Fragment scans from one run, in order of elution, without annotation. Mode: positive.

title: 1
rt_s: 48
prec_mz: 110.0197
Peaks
79.017; 47,
87.004; 100,
96.009; 41,
96.970; 31,
97.033; 57,
98.032; 14,
98.892; 21,
98.912; 17,
99.010; 47,
99.871; 20,
99.942; 35,
108.021; 51,
110.017; 53
$$$$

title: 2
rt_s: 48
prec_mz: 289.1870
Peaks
86.105; 39,
121.106; 50,
126.851; 38,
148.071; 42,
178.030; 30,
209.143; 30,
215.137; 33,
222.873; 40,
226.156; 55,
247.986; 29,
255.130; 63,
272.160; 100,
273.166; 30,
289.183; 67
$$$$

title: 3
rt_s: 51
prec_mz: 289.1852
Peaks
110.095; 29,
113.070; 44,
132.099; 38,
156.119; 39,
198.992; 43,
209.129; 35,
213.158; 35,
214.161; 44,
247.998; 42,
255.133; 54,
270.903; 65,
271.050; 46,
271.122; 35,
272.159; 100
$$$$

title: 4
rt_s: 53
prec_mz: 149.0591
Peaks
87.045; 86,
88.014; 64,
112.954; 15,
121.029; 31,
132.001; 81,
149.058; 100
$$$$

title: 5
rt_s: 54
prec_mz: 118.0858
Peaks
116.961; 25,
117.974; 19,
118.034; 23,
118.087; 100
$$$$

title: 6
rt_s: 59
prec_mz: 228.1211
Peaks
95.084; 50,
115.910; 5,
116.068; 52,
127.111; 13,
134.913; 63,
149.057; 100,
159.123; 5,
167.110; 50,
169.066; 31,
211.101; 30
$$$$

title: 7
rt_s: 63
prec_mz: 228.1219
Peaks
98.973; 36,
105.032; 35,
109.104; 59,
118.086; 32,
149.059; 46,
159.967; 89,
182.141; 59,
183.116; 100,
184.115; 51,
191.107; 47,
211.111; 41,
211.184; 31,
212.103; 39,
228.121; 43
$$$$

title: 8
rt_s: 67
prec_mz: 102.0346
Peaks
79.019; 29,
80.019; 26,
88.022; 48,
97.027; 100
$$$$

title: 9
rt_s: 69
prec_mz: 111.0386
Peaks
87.003; 100,
88.021; 56,
96.011; 64,
97.009; 72,
97.029; 49,
99.011; 61,
109.036; 55,
111.040; 48
$$$$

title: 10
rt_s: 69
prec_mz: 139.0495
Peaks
84.958; 30,
92.059; 29,
102.968; 27,
103.073; 28,
120.974; 26,
121.039; 100,
122.044; 38
$$$$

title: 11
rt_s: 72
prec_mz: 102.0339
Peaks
79.019; 54,
88.023; 71,
97.029; 100
$$$$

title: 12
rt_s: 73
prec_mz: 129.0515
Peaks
97.515; 53,
98.511; 53,
108.538; 38,
111.044; 100
$$$$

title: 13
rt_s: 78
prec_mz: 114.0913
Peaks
83.039; 10,
97.074; 9,
114.093; 100
$$$$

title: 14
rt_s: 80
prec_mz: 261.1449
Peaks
86.098; 97,
132.104; 94,
143.106; 68,
168.117; 59,
169.066; 44,
186.082; 100,
189.123; 74,
197.048; 56,
197.123; 70,
198.107; 92,
202.069; 70,
207.136; 73,
209.086; 67,
244.119; 41
$$$$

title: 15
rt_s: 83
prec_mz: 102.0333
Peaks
79.019; 57,
88.023; 100,
98.028; 26
$$$$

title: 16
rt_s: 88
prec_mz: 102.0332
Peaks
79.015; 44,
79.068; 10,
88.021; 100,
88.036; 16,
97.027; 48,
98.030; 15,
102.034; 40
$$$$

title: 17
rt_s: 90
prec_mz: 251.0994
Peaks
109.100; 34,
129.100; 40,
137.013; 65,
190.943; 42,
228.984; 25,
235.128; 63,
246.926; 51,
251.096; 100
$$$$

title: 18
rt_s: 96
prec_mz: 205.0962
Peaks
118.064; 6,
144.991; 20,
145.079; 21,
146.060; 20,
160.093; 14,
162.063; 19,
164.176; 21,
169.086; 34,
187.097; 18,
188.071; 100,
189.077; 23,
205.095; 60
$$$$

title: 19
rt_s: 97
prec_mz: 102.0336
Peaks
79.015; 43,
88.022; 49,
97.027; 100,
97.105; 23,
98.042; 13
$$$$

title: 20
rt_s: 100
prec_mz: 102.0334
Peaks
79.017; 40,
84.960; 15,
88.023; 37,
88.928; 20,
97.029; 100
$$$$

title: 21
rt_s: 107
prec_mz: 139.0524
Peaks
84.960; 100,
97.064; 91,
98.993; 66,
102.972; 78,
126.959; 97,
133.058; 100,
139.049; 85
$$$$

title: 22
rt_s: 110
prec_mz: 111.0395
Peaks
79.016; 91,
79.097; 79,
87.003; 100,
88.023; 91,
98.989; 39,
99.014; 91,
101.019; 30,
102.030; 79,
111.040; 24
$$$$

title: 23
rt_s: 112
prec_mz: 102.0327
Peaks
79.017; 53,
88.021; 43,
91.029; 17,
97.028; 100
$$$$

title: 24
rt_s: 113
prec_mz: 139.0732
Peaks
80.950; 72,
84.959; 100,
93.068; 48,
98.957; 62,
102.970; 47,
116.968; 35,
120.981; 56,
121.980; 41
$$$$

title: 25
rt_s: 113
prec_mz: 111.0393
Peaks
74.974; 10,
88.021; 29,
90.011; 23,
96.008; 49,
99.013; 100,
101.906; 32
$$$$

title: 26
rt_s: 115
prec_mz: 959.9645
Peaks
107.034; 45,
249.161; 32,
306.084; 41,
337.107; 31,
337.166; 34,
376.926; 32,
385.870; 28,
463.177; 34,
600.603; 35,
706.464; 34,
753.535; 47,
867.492; 32,
916.258; 32,
959.971; 100
$$$$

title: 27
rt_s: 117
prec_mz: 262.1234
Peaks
101.057; 29,
102.052; 61,
120.082; 50,
132.083; 88,
134.057; 51,
181.956; 8,
188.074; 100,
192.156; 8,
201.118; 67,
225.084; 78,
246.117; 39
$$$$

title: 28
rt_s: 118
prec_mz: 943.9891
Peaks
320.936; 22,
331.839; 16,
338.134; 28,
474.065; 24,
505.142; 23,
547.808; 17,
548.073; 27,
635.185; 20,
838.723; 20,
867.838; 18,
879.660; 19,
889.718; 17,
927.224; 32,
943.992; 100
$$$$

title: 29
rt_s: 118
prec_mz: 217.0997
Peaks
111.042; 23,
125.098; 27,
133.887; 21,
137.094; 26,
140.052; 30,
141.087; 22,
144.080; 43,
145.094; 35,
156.096; 30,
170.074; 20,
183.100; 100,
183.140; 23,
201.112; 31,
217.099; 61
$$$$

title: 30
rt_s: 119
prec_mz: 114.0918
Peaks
100.072; 2,
114.091; 100
$$$$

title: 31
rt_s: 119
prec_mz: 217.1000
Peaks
101.055; 27,
121.071; 36,
129.098; 26,
130.112; 50,
137.106; 27,
141.087; 34,
144.081; 100,
155.109; 22,
181.085; 29,
183.101; 30,
198.106; 35,
201.112; 54,
211.962; 34,
217.098; 75
$$$$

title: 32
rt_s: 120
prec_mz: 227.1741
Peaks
83.085; 98,
100.115; 82,
110.066; 89,
131.084; 72,
132.078; 69,
145.938; 100,
149.062; 95,
151.110; 77,
167.103; 97,
167.123; 85,
168.106; 97,
177.980; 88,
209.092; 58,
211.097; 20
$$$$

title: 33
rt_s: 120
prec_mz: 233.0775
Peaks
151.071; 35,
157.044; 42,
171.026; 43,
188.015; 55,
199.115; 55,
203.941; 73,
206.053; 44,
208.009; 5,
215.093; 25,
219.067; 23,
233.079; 100
$$$$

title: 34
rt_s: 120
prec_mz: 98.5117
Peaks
87.002; 97,
88.023; 100,
96.009; 93
$$$$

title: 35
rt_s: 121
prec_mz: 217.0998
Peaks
125.095; 18,
143.070; 15,
144.078; 87,
145.079; 21,
147.136; 15,
155.122; 19,
165.056; 17,
165.091; 23,
178.057; 27,
183.104; 100,
184.107; 18,
195.961; 18,
201.118; 24,
217.097; 49
$$$$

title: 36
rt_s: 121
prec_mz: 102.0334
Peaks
79.014; 33,
88.210; 4,
97.029; 100,
97.436; 6
$$$$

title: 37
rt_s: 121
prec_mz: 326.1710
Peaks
111.075; 35,
112.080; 41,
115.083; 42,
136.077; 46,
156.079; 46,
165.074; 55,
165.137; 36,
167.067; 44,
169.048; 46,
180.994; 53,
227.126; 33,
304.028; 60,
309.166; 33,
326.174; 100
$$$$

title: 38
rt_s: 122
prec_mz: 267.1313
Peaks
101.025; 53,
115.077; 42,
121.040; 54,
139.047; 42,
145.089; 49,
152.069; 42,
162.013; 65,
174.980; 30,
182.117; 47,
207.087; 36,
224.134; 30,
230.038; 41,
265.153; 28,
267.133; 100
$$$$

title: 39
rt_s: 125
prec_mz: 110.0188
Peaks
84.890; 59,
87.002; 49,
88.024; 100,
90.959; 30,
91.051; 37,
93.045; 38,
96.008; 41,
99.013; 59,
100.090; 32,
105.132; 31
$$$$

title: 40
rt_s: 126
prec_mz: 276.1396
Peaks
84.042; 100,
111.079; 81,
120.064; 48,
129.067; 55,
130.048; 71,
147.075; 64,
156.079; 62,
156.106; 47,
162.003; 68,
162.042; 73,
188.068; 86,
205.095; 57,
230.092; 47,
257.151; 65
$$$$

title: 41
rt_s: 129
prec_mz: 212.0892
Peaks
82.949; 29,
85.878; 60,
101.057; 46,
110.070; 37,
130.051; 51,
149.060; 37,
150.061; 31,
163.057; 45,
164.143; 60,
170.112; 45,
189.958; 57,
190.984; 27,
195.120; 51,
212.085; 100
$$$$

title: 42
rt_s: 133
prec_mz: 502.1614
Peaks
137.052; 35,
140.062; 32,
191.798; 30,
247.870; 37,
299.095; 40,
303.093; 47,
318.977; 30,
385.855; 33,
390.174; 34,
395.208; 36,
400.199; 38,
407.061; 30,
499.453; 37,
502.163; 100
$$$$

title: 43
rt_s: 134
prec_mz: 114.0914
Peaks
97.033; 21,
103.856; 22,
109.914; 24,
114.089; 100
$$$$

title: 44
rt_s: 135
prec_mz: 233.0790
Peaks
93.046; 50,
124.077; 50,
175.074; 44,
189.071; 47,
189.810; 39,
190.054; 42,
190.778; 34,
191.025; 41,
195.080; 38,
199.138; 38,
215.128; 32,
217.109; 44,
223.040; 29,
233.077; 100
$$$$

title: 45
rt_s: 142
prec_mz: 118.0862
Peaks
98.957; 22,
118.086; 100
$$$$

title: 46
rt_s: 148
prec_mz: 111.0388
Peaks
77.997; 38,
87.005; 28,
93.066; 27,
96.012; 80,
97.029; 31,
99.014; 100,
99.877; 7,
100.000; 24,
100.026; 14,
101.031; 4
$$$$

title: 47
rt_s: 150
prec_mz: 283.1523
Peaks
119.045; 22,
127.073; 24,
156.136; 25,
159.121; 24,
161.106; 27,
183.100; 25,
187.111; 26,
188.151; 27,
191.209; 23,
202.108; 23,
249.177; 26,
267.183; 35,
271.175; 24,
283.150; 100
$$$$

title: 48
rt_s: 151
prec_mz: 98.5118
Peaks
78.996; 100,
81.030; 66,
88.057; 23
$$$$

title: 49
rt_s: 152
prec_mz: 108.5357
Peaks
87.007; 54,
87.528; 15,
88.524; 48,
98.511; 100,
98.611; 16
$$$$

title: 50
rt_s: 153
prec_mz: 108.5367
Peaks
87.003; 25,
89.506; 8,
97.358; 17,
97.462; 18,
97.517; 24,
98.513; 100,
98.949; 11
$$$$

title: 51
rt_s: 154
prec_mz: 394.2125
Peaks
86.098; 67,
149.023; 67,
152.040; 74,
165.114; 67,
197.045; 73,
219.114; 70,
221.093; 70,
255.048; 89,
267.267; 70,
294.127; 67,
313.973; 85,
361.090; 81,
389.094; 74,
392.214; 100
$$$$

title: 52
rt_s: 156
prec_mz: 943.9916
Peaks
244.091; 28,
291.093; 19,
305.114; 21,
309.138; 21,
360.037; 24,
366.151; 21,
467.196; 41,
495.104; 25,
569.202; 25,
655.052; 23,
759.090; 21,
795.584; 28,
814.405; 19,
944.000; 100
$$$$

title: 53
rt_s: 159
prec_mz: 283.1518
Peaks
99.046; 100,
115.085; 71,
123.080; 51,
135.121; 83,
165.091; 50,
173.055; 56,
179.090; 53,
213.089; 82,
222.108; 37,
223.090; 53,
247.079; 51,
265.143; 40,
267.131; 54,
267.232; 82
$$$$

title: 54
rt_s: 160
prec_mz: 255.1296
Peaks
97.025; 34,
97.064; 20,
131.068; 18,
163.113; 35,
167.038; 28,
168.073; 28,
179.101; 24,
195.101; 100,
197.087; 30,
201.132; 20,
221.076; 30,
233.075; 24,
235.079; 30,
255.128; 50
$$$$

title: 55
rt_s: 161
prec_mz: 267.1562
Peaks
135.049; 45,
143.091; 43,
157.084; 35,
163.072; 46,
200.081; 40,
203.079; 43,
206.116; 30,
231.122; 53,
233.117; 50,
247.145; 29,
249.111; 42,
249.142; 34,
250.154; 51,
267.154; 100
$$$$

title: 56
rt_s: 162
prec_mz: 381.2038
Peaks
139.052; 50,
140.066; 22,
204.123; 27,
252.085; 22,
311.178; 22,
321.176; 30,
323.194; 22,
331.206; 30,
342.170; 29,
344.207; 24,
345.149; 24,
345.181; 23,
373.687; 24,
381.205; 100
$$$$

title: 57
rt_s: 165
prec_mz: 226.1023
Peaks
109.096; 36,
110.070; 39,
113.030; 50,
127.078; 43,
135.116; 36,
159.975; 39,
169.082; 40,
178.075; 46,
195.107; 44,
207.144; 38,
208.141; 39,
209.074; 36,
222.965; 36,
226.105; 100
$$$$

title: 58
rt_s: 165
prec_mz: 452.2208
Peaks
110.070; 29,
139.047; 33,
165.063; 28,
193.091; 33,
195.112; 29,
263.143; 28,
277.156; 27,
280.152; 33,
281.105; 29,
379.229; 26,
386.949; 29,
394.225; 26,
444.745; 32,
452.218; 100
$$$$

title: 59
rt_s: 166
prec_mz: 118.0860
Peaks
87.896; 24,
118.087; 100
$$$$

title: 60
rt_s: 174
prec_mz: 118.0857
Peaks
116.963; 18,
118.086; 100
$$$$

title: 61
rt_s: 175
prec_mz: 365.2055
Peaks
107.083; 29,
123.120; 26,
129.125; 28,
167.071; 73,
168.068; 29,
205.152; 28,
217.080; 23,
300.172; 24,
307.170; 22,
331.213; 31,
344.661; 27,
349.189; 26,
363.190; 22,
365.205; 100
$$$$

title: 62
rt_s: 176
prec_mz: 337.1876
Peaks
132.099; 55,
138.125; 46,
139.049; 53,
140.045; 44,
155.070; 43,
156.140; 100,
227.159; 55,
239.095; 46,
294.202; 45,
301.158; 59,
314.093; 52,
319.158; 75,
319.183; 53,
337.183; 58
$$$$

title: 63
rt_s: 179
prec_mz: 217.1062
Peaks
95.090; 100,
97.105; 45,
101.061; 79,
121.099; 95,
129.055; 44,
139.113; 69,
173.076; 38,
174.066; 57,
198.054; 39,
199.093; 54,
200.205; 50,
201.112; 45,
207.113; 55,
217.104; 100
$$$$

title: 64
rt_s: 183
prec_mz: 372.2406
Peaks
97.066; 38,
133.086; 100,
137.104; 41,
177.074; 48,
177.113; 43,
251.145; 41,
267.163; 39,
289.076; 40,
291.172; 60,
319.169; 49,
355.218; 100,
355.710; 42,
363.724; 48,
366.200; 41
$$$$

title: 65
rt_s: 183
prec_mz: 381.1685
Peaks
159.046; 20,
168.068; 22,
214.812; 24,
226.012; 24,
247.138; 22,
278.149; 23,
320.043; 19,
321.104; 20,
327.129; 20,
328.174; 24,
345.135; 31,
347.238; 20,
363.155; 58,
381.164; 100
$$$$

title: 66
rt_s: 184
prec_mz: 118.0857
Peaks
80.925; 4,
118.086; 100
$$$$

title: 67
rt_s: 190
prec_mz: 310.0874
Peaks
111.056; 53,
121.042; 50,
157.104; 42,
228.067; 46,
233.151; 44,
243.917; 41,
251.132; 50,
267.098; 48,
270.979; 49,
282.145; 51,
285.112; 49,
294.189; 52,
299.222; 51,
310.087; 100
$$$$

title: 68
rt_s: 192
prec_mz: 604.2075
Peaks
187.073; 23,
215.072; 20,
227.062; 21,
245.070; 29,
263.084; 43,
265.106; 23,
325.188; 21,
363.038; 21,
367.213; 23,
373.076; 25,
415.165; 100,
435.450; 23,
561.177; 21,
604.209; 50
$$$$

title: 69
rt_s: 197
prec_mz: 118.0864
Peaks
99.003; 10,
118.087; 100
$$$$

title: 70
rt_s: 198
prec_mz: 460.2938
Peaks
99.048; 52,
133.086; 100,
144.049; 47,
151.078; 44,
165.094; 56,
167.110; 53,
201.132; 46,
247.010; 49,
263.095; 47,
301.690; 47,
326.189; 51,
415.186; 54,
441.344; 47,
443.267; 69
$$$$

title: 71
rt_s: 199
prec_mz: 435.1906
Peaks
99.078; 12,
107.046; 19,
133.064; 23,
139.050; 41,
149.020; 12,
191.109; 10,
193.130; 10,
202.114; 11,
231.052; 11,
243.151; 11,
263.737; 10,
392.892; 13,
430.136; 11,
435.191; 100
$$$$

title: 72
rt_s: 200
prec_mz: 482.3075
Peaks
87.045; 39,
89.059; 46,
91.074; 45,
117.075; 47,
133.086; 98,
140.077; 38,
183.108; 45,
214.135; 38,
247.141; 42,
258.159; 44,
318.878; 61,
375.741; 39,
465.276; 53,
473.787; 100
$$$$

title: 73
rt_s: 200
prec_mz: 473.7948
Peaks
89.063; 76,
90.066; 67,
118.088; 72,
129.048; 66,
131.073; 71,
136.074; 64,
140.085; 74,
243.061; 66,
267.157; 100,
318.807; 63,
327.220; 63,
333.711; 72,
428.266; 69,
466.770; 63
$$$$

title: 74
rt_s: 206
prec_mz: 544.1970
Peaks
124.079; 39,
155.112; 39,
175.077; 33,
181.051; 100,
185.077; 38,
228.073; 37,
231.179; 38,
287.203; 38,
300.079; 37,
336.181; 36,
337.202; 36,
432.108; 35,
514.937; 33,
528.061; 32
$$$$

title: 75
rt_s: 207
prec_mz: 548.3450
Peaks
163.115; 76,
166.089; 80,
172.086; 80,
217.109; 76,
247.933; 86,
274.178; 76,
295.209; 91,
349.144; 81,
398.142; 88,
468.657; 96,
492.656; 86,
510.324; 95,
527.029; 78,
532.327; 100
$$$$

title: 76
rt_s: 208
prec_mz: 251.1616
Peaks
111.054; 33,
131.107; 58,
135.058; 40,
140.137; 20,
151.098; 44,
163.039; 47,
169.087; 45,
173.128; 34,
205.075; 34,
205.095; 23,
225.209; 38,
235.122; 35,
241.057; 37,
251.161; 100
$$$$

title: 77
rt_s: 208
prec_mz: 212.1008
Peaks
82.026; 17,
105.034; 38,
107.069; 14,
107.087; 29,
125.060; 23,
133.102; 24,
149.059; 100,
150.061; 27,
175.151; 17,
193.155; 14,
194.938; 12,
195.069; 22,
195.114; 20
$$$$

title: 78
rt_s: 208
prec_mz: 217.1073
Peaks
78.994; 26,
137.134; 59,
152.140; 74,
153.128; 86,
181.101; 67,
187.903; 9,
194.051; 100,
198.090; 97,
198.152; 100,
199.127; 80,
201.115; 77
$$$$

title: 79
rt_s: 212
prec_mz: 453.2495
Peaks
133.083; 60,
133.972; 71,
137.057; 68,
159.141; 62,
213.118; 62,
217.106; 58,
228.127; 58,
265.095; 62,
267.125; 58,
401.246; 100,
408.056; 60,
416.159; 58,
443.928; 95,
451.256; 96
$$$$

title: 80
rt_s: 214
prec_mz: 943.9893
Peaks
180.076; 20,
183.119; 20,
205.086; 22,
211.036; 20,
223.087; 19,
231.140; 28,
297.114; 21,
382.095; 20,
537.656; 19,
680.214; 22,
792.352; 21,
846.304; 29,
941.967; 29,
943.998; 100
$$$$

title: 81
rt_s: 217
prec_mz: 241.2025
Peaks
100.004; 37,
124.124; 22,
141.051; 30,
149.098; 21,
195.124; 22,
196.153; 35,
199.124; 3,
207.107; 36,
207.137; 22,
220.175; 30,
224.098; 34,
241.202; 100
$$$$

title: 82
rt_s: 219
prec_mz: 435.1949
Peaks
107.050; 29,
121.040; 31,
122.048; 17,
125.093; 17,
174.833; 18,
181.048; 16,
223.096; 21,
324.092; 17,
325.142; 15,
345.159; 16,
415.254; 21,
420.245; 16,
433.213; 28,
435.191; 100
$$$$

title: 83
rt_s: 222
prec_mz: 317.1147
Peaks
106.988; 76,
107.052; 73,
144.998; 75,
178.009; 68,
185.036; 75,
200.850; 67,
201.012; 89,
216.975; 88,
262.029; 80,
267.038; 100,
277.000; 78,
291.045; 92,
309.047; 72,
315.119; 67
$$$$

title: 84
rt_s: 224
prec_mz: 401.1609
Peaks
128.106; 58,
131.075; 55,
157.092; 55,
187.087; 49,
191.091; 49,
205.087; 52,
229.086; 58,
247.068; 58,
248.093; 51,
315.086; 59,
354.125; 65,
368.136; 52,
383.148; 100,
401.163; 81
$$$$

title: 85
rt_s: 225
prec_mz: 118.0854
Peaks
117.067; 12,
117.110; 26,
117.844; 9,
118.086; 100
$$$$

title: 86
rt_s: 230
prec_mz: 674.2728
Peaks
109.027; 25,
163.075; 28,
163.110; 25,
181.051; 77,
293.146; 35,
343.103; 100,
380.132; 31,
399.225; 33,
477.173; 25,
566.643; 31,
570.184; 27,
620.699; 25,
622.195; 24,
639.169; 24
$$$$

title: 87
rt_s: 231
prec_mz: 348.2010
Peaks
127.152; 71,
152.113; 72,
211.169; 78,
212.173; 80,
235.085; 100,
246.998; 90,
263.114; 74,
271.185; 75,
291.114; 78,
302.100; 92,
311.214; 78,
326.228; 97,
329.078; 83,
346.216; 72
$$$$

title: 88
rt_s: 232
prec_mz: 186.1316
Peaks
125.060; 39,
142.068; 43,
143.106; 42,
163.111; 100,
172.963; 44,
182.128; 48
$$$$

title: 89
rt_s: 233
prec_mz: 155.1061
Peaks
94.077; 57,
95.087; 83,
96.095; 65,
100.987; 58,
113.962; 25,
119.088; 44,
137.091; 50,
155.103; 100
$$$$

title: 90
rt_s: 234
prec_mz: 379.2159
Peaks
135.077; 31,
155.104; 41,
179.045; 36,
193.089; 49,
203.101; 44,
242.978; 39,
261.151; 39,
305.128; 32,
321.157; 34,
337.085; 41,
341.226; 35,
359.212; 32,
361.230; 34,
379.213; 100
$$$$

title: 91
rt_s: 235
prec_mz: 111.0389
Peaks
79.019; 89,
88.027; 100,
90.955; 82,
99.011; 80,
99.998; 50,
100.030; 62,
101.027; 62
$$$$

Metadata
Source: Homo sapiens
Acquired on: maXis
Material: skin swab, Arm
Method: C18 positive ESI, maXis Q-TOF
Clinical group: healthy
Treatment: personal products resumed
Time: week 9
Data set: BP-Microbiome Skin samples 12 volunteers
